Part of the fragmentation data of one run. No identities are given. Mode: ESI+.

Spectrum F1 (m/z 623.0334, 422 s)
86.0959 <81> 125.9919 <114> 267.9405 <89> 289.9428 <149> 291.9396 <82> 329.9569 <98> 331.9538 <263> 333.9473 <83> 351.9596 <201> 393.9710 <297>
413.9794 <204> 415.9742 <155> 455.9889 <272> 475.9948 <290> 477.9890 <395> 540.0068 <668> 558.0170 <195> 623.0320 <1000>

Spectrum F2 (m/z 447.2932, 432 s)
137.0459 <741> 431.2632 <50> 447.2923 <1000>

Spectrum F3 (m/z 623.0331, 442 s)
120.0810 <104> 125.9917 <115> 269.9355 <125> 281.1732 <114> 289.9427 <179> 291.9384 <95> 331.9544 <280> 351.9608 <164> 393.9701 <327> 413.9782 <247>
415.9770 <171> 455.9868 <306> 475.9941 <281> 477.9901 <405> 540.0067 <756> 558.0155 <263> 623.0320 <1000>

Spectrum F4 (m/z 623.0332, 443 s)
125.9912 <100> 269.9382 <124> 289.9447 <149> 290.9281 <129> 331.9559 <245> 351.9601 <164> 393.9708 <358> 413.9765 <284> 415.9739 <191> 455.9869 <232>
475.9924 <210> 477.9889 <337> 540.0069 <806> 541.0086 <109> 558.0153 <334> 623.0328 <1000>

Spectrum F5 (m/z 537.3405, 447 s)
279.1567 <1000> 280.1604 <197> 281.1721 <362> 282.1747 <31>

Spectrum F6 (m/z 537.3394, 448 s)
277.1768 <26> 279.1571 <1000> 280.1601 <212> 281.1721 <260>

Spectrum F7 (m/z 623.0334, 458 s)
125.9913 <91> 245.9377 <67> 289.9438 <138> 290.9265 <87> 293.2198 <97> 331.9547 <206> 351.9583 <165> 353.9570 <111> 393.9706 <319> 413.9772 <222>
415.9749 <159> 455.9888 <263> 457.9844 <89> 475.9944 <211> 477.9899 <377> 540.0062 <593> 558.0169 <226> 623.0313 <1000>

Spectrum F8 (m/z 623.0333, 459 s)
248.9784 <72> 287.9458 <71> 289.9430 <119> 290.9282 <98> 291.9393 <84> 331.9558 <223> 333.9507 <100> 351.9616 <145> 352.9445 <75> 373.9630 <85>
393.9702 <238> 413.9777 <168> 415.9744 <164> 455.9874 <295> 475.9944 <287> 477.9880 <319> 540.0071 <605> 558.0158 <223> 623.0334 <1000>

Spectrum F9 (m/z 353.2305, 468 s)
351.2143 <121> 353.2292 <1000>

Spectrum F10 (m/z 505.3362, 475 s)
215.0820 <58> 277.2172 <52> 281.1735 <133> 314.1498 <77> 505.3338 <1000>

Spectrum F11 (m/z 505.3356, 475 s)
93.0458 <46> 215.0822 <88> 243.0761 <58> 281.1724 <102> 314.1482 <71> 342.1449 <49> 505.3348 <1000>

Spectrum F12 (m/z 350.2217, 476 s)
349.1988 <1000> 350.2017 <221>

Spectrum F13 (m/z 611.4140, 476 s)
279.1574 <141> 280.1598 <34> 281.1728 <1000> 282.1754 <147> 351.2137 <50> 353.2299 <500> 354.2338 <133>

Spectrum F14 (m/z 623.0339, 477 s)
125.9921 <89> 269.9361 <107> 289.9435 <173> 290.9276 <77> 291.9391 <110> 323.1834 <126> 331.9544 <216> 351.9602 <119> 353.9540 <81> 391.9758 <81>
393.9710 <236> 413.9771 <197> 415.9710 <188> 455.9879 <215> 457.9838 <86> 475.9940 <240> 477.9903 <336> 540.0065 <634> 541.0106 <85> 558.0193 <252>
623.0309 <1000>

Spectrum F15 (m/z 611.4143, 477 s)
279.1566 <193> 280.1606 <46> 281.1726 <1000> 282.1761 <161> 351.2140 <68> 353.2303 <583> 354.2336 <117>

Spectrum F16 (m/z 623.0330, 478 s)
125.9929 <92> 269.9349 <130> 287.9495 <109> 289.9435 <172> 290.9280 <102> 323.1814 <111> 329.9587 <109> 331.9528 <231> 351.9594 <193> 353.2295 <104>
353.9537 <86> 393.9703 <347> 413.9771 <291> 415.9732 <182> 455.9878 <294> 475.9956 <325> 477.9897 <373> 540.0060 <764> 558.0156 <262> 623.0305 <1000>

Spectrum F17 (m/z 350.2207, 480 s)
349.1989 <1000> 350.2015 <178>

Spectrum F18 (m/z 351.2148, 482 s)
349.1990 <147> 351.2141 <1000>

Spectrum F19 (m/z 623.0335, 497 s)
125.9909 <113> 269.9349 <118> 289.9429 <125> 290.9279 <124> 309.9514 <112> 311.9505 <102> 331.9535 <174> 333.9478 <89> 351.9600 <150> 393.9715 <387>
395.9651 <121> 413.9772 <200> 415.9765 <195> 455.9888 <253> 475.9948 <286> 477.9896 <383> 540.0058 <801> 541.0104 <157> 558.0165 <272> 623.0318 <1000>

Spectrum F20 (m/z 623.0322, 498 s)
125.9907 <129> 269.9372 <146> 287.9482 <83> 289.9415 <144> 290.9261 <78> 291.9407 <98> 329.9591 <97> 331.9533 <230> 351.9597 <127> 393.9711 <332>
395.9682 <96> 413.9774 <159> 415.9730 <235> 455.9871 <319> 457.9844 <125> 475.9933 <223> 477.9894 <382> 540.0060 <809> 541.0098 <115> 558.0164 <289>
623.0315 <1000>

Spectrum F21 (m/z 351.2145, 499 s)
144.0445 <136> 217.9909 <49> 236.0015 <80> 349.1975 <94> 351.2139 <1000>

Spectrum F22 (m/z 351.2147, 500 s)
144.0446 <125> 236.0012 <45> 349.1978 <100> 351.2139 <1000>

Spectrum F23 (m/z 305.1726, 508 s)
305.1727 <1000>

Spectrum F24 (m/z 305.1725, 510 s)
305.1725 <1000>

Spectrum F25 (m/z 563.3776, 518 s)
232.0607 <49> 279.1573 <59> 305.1722 <109> 353.2317 <53> 563.3760 <1000>

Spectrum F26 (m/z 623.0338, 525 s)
281.1707 <92> 289.9434 <179> 290.9272 <102> 291.9396 <128> 311.9475 <103> 331.9536 <223> 333.9489 <101> 351.9618 <112> 353.9554 <99> 391.9756 <80>
393.9706 <346> 413.9786 <288> 415.9715 <216> 455.9871 <215> 457.9846 <103> 475.9944 <250> 477.9914 <386> 540.0059 <787> 558.0143 <221> 623.0298 <1000>

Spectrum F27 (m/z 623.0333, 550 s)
125.9913 <123> 289.9422 <166> 331.9533 <268> 351.9588 <137> 353.9561 <101> 393.9721 <328> 413.9755 <152> 415.9709 <222> 455.9885 <325> 475.9933 <247>
477.9900 <251> 540.0066 <749> 541.0128 <120> 558.0157 <275> 621.4182 <336> 623.0323 <1000>

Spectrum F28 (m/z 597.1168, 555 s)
76.0754 <1000> 168.0113 <403> 186.0222 <300> 219.0587 <169> 288.0089 <59> 305.1708 <150> 308.0164 <284> 320.0526 <79> 326.0272 <523> 327.0274 <107>
330.0360 <60> 348.0469 <169> 350.0125 <63> 358.0102 <75> 359.0170 <58> 366.0580 <365> 378.0286 <90> 530.5594 <118> 531.0612 <55> 550.5768 <161>
551.0753 <88> 559.0914 <78> 559.5815 <343> 560.0829 <230> 560.5797 <161> 561.0817 <70> 568.0948 <102> 568.5930 <55> 579.1046 <86> 579.6044 <69>
581.1003 <64> 588.1098 <238> 588.6111 <169> 589.1076 <137> 589.6049 <91> 597.1135 <479>

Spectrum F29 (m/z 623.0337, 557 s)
125.9913 <132> 269.9361 <129> 289.9435 <152> 309.9504 <80> 331.9532 <214> 351.9606 <159> 353.9576 <101> 393.9696 <330> 413.9792 <154> 415.9727 <217>
455.9866 <323> 475.9933 <289> 477.9879 <470> 540.0064 <805> 541.0089 <146> 558.0168 <328> 621.4171 <1000> 623.0324 <939>

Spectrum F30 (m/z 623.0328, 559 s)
289.9437 <128> 290.9282 <107> 331.9540 <200> 351.9621 <186> 353.9546 <104> 393.9699 <420> 413.9754 <162> 415.9742 <178> 455.9901 <271> 475.9950 <257>
477.9886 <316> 540.0067 <814> 558.0153 <281> 621.4170 <917> 623.0305 <1000>

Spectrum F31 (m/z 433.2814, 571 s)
133.0639 <46> 136.0618 <251> 137.0459 <1000> 138.0483 <65> 433.2801 <287>

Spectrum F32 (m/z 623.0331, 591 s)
269.9363 <107> 289.9449 <149> 331.9532 <241> 351.9585 <162> 393.9719 <316> 413.9778 <242> 415.9713 <162> 455.9896 <304> 475.9952 <212> 477.9895 <366>
540.0053 <658> 558.0167 <311> 623.0323 <1000>

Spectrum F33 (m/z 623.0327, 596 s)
269.9365 <114> 289.9454 <149> 290.9263 <123> 331.9560 <226> 351.9601 <236> 353.9550 <101> 393.9704 <380> 413.9762 <203> 415.9756 <155> 455.9886 <301>
475.9929 <248> 477.9891 <299> 540.0076 <693> 558.0164 <245> 623.0328 <1000>

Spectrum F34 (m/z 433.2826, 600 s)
105.0704 <28> 133.0649 <376> 134.0686 <89> 137.0459 <1000> 138.0476 <58> 297.1344 <22> 433.2801 <331>

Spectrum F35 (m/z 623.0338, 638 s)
125.9923 <140> 269.9365 <121> 289.9428 <161> 290.9299 <128> 291.9399 <118> 311.9473 <89> 331.9547 <218> 351.9599 <125> 393.9707 <364> 413.9758 <214>
415.9753 <176> 455.9861 <245> 475.9928 <244> 477.9878 <365> 540.0051 <759> 558.0173 <237> 621.3827 <240> 623.0310 <1000>

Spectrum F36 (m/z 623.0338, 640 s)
125.9910 <89> 269.9382 <108> 289.9432 <121> 331.9522 <201> 351.9588 <153> 393.9710 <317> 413.9770 <186> 415.9728 <161> 455.9898 <213> 475.9930 <250>
477.9915 <378> 540.0061 <615> 558.0193 <234> 621.3801 <237> 623.0303 <1000>

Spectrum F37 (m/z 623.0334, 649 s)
289.9442 <123> 331.9533 <163> 351.9597 <130> 393.9689 <281> 413.9764 <165> 415.9708 <156> 455.9872 <235> 475.9937 <254> 477.9897 <269> 540.0057 <630>
558.0154 <183> 623.0314 <1000>

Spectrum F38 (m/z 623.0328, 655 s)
269.9369 <122> 289.9427 <148> 290.9259 <134> 331.9538 <239> 351.9614 <183> 393.9724 <410> 413.9781 <210> 415.9743 <207> 455.9869 <195> 475.9926 <233>
477.9889 <295> 540.0053 <842> 541.0078 <128> 558.0155 <226> 623.0322 <1000>

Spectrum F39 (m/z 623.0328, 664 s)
269.9350 <150> 289.9421 <174> 331.9551 <204> 351.9594 <214> 393.9719 <311> 413.9771 <227> 415.9711 <178> 455.9850 <251> 475.9917 <239> 477.9913 <372>
540.0061 <742> 558.0169 <314> 623.0330 <1000>

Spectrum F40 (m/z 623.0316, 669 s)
269.9380 <140> 289.9448 <149> 291.9409 <136> 331.9553 <228> 351.9601 <120> 393.9717 <331> 413.9767 <162> 415.9725 <223> 455.9881 <211> 475.9944 <345>
477.9901 <475> 540.0050 <753> 558.0159 <213> 623.0325 <1000>

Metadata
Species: Burkholderia cenocepacia
MS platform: impact II
Method: positive mode, impact II
Strain: K56-2
Genotype: wild type
Medium: synthetic CF sputum medium (SCFM2)
Title: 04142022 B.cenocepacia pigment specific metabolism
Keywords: Burkholderia cenocepacia, pyomelanin, biotransformation, methylthiolation, SCFM2
Accession: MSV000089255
